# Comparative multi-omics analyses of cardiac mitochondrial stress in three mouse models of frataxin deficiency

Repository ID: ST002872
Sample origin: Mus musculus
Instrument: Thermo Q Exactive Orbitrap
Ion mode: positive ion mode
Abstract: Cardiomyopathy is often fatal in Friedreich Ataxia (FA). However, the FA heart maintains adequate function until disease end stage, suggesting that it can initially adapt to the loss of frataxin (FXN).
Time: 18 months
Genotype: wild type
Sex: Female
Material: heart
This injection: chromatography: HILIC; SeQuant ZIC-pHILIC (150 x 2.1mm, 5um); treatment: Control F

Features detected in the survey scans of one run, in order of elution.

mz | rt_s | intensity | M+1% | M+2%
177.088 | 741 | 4.1e4 | - | -
207.124 | 741 | 4.0e4 | - | -
262.068 | 742 | 1.9e5 | - | -
333.169 | 742 | 1.9e5 | - | -
510.027 | 742 | 8.5e4 | - | -
877.047 | 742 | 5.5e4 | - | -
142.050 | 742 | 5.2e4 | - | -
279.072 | 742 | 4.7e4 | - | -
526.005 | 742 | 4.5e4 | - | -
287.100 | 742 | 4.2e4 | - | -
179.091 | 742 | 3.9e4 | - | -
106.086 | 744 | 3.8e4 | - | -
450.018 | 745 | 4.5e5 | 13 | -
286.068 | 745 | 6.3e4 | - | -
507.010 | 745 | 6.2e4 | - | -
668.078 | 745 | 5.5e4 | - | -
237.054 | 745 | 5.2e4 | - | -
134.060 | 745 | 4.2e4 | - | -
472.000 | 745 | 3.5e4 | - | -
625.115 | 746 | 3.3e5 | 19 | -
630.071 | 746 | 1.1e5 | - | -
422.036 | 746 | 9.8e4 | - | -
560.092 | 746 | 8.5e4 | - | -
405.009 | 746 | 6.9e4 | - | -
225.072 | 746 | 5.7e4 | - | -
338.076 | 746 | 5.7e4 | - | -
225.196 | 746 | 4.6e4 | - | -
186.087 | 746 | 4.4e4 | - | -
263.028 | 746 | 4.4e4 | - | -
335.073 | 747 | 2.4e5 | - | -
205.155 | 747 | 9.0e4 | - | -
874.097 | 747 | 5.4e4 | - | -
253.180 | 747 | 4.1e4 | - | -
123.051 | 747 | 3.5e4 | - | -
956.136 | 749 | 5.9e4 | - | -
593.089 | 750 | 5.3e4 | - | -
110.071 | 750 | 4.4e4 | - | -
697.101 | 751 | 4.3e5 | 26 | -
776.084 | 751 | 3.4e5 | 31 | -
795.114 | 751 | 8.9e4 | - | -
